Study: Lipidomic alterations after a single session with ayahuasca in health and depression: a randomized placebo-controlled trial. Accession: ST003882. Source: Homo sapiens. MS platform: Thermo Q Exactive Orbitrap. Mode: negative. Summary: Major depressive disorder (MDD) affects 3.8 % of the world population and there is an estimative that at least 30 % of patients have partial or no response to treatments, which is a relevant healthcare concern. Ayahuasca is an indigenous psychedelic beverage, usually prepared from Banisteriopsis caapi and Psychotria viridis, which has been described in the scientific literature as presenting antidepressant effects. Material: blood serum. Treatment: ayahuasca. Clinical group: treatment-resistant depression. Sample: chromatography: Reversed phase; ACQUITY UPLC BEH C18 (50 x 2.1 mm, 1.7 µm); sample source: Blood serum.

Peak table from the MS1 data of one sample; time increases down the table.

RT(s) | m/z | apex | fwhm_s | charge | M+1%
58 | 221.0666 | 4.5e5 | 6 | - | -
58 | 149.0454 | 3.1e5 | 5 | - | -
58 | 358.9454 | 2.4e5 | 29 | - | -
58 | 163.0612 | 2.2e5 | 7 | - | -
58 | 263.0180 | 2.2e5 | 5 | - | -
58 | 987.6014 | 2.1e5 | 4 | 1 | 37
58 | 225.0617 | 1.8e5 | 5 | - | -
58 | 281.0361 | 1.6e5 | 5 | - | -
58 | 261.0593 | 1.3e5 | 5 | - | -
58 | 125.0244 | 1.2e5 | 8 | - | -
58 | 174.9469 | 1.1e5 | 21 | - | -
58 | 226.0568 | 9.7e4 | 4 | - | -
59 | 169.1234 | 2.4e5 | 6 | - | -
59 | 474.8538 | 2.1e5 | 61 | 1 | 35
59 | 125.8998 | 1.5e5 | 10 | - | -
59 | 201.0347 | 1.3e5 | 4 | - | -
59 | 239.0956 | 1.1e5 | 16 | - | -
59 | 193.1233 | 1.0e5 | 6 | - | -
59 | 209.0670 | 9.7e4 | 24 | - | -
59 | 181.0717 | 4.3e5 | 5 | - | -
59 | 206.0104 | 1.6e5 | 4 | - | -
59 | 333.1555 | 1.1e5 | 7 | - | -
59 | 128.0047 | 1.0e5 | 21 | - | -
59 | 597.2550 | 9.2e4 | 4 | - | -
60 | 135.0314 | 3.9e5 | 4 | - | -
60 | 666.0601 | 3.7e5 | 7 | 1 | 40
60 | 217.0481 | 3.5e5 | 7 | - | -
60 | 144.1110 | 2.7e5 | 8 | - | -
60 | 467.1919 | 2.6e5 | 4 | - | -
60 | 407.1712 | 1.5e5 | 5 | - | -
60 | 150.0421 | 1.5e5 | 4 | - | -
60 | 331.1399 | 1.1e5 | 13 | - | -
60 | 244.0663 | 9.3e4 | 5 | - | -
60 | 282.2520 | 9.0e4 | 62 | - | -
61 | 414.8871 | 4.2e5 | 64 | 1 | 23
61 | 449.2546 | 2.2e5 | 5 | - | -
61 | 418.9671 | 1.9e5 | 27 | - | -
61 | 283.1188 | 1.5e5 | 6 | - | -
61 | 317.1605 | 1.5e5 | 16 | - | -
61 | 433.2078 | 1.2e5 | 10 | - | -
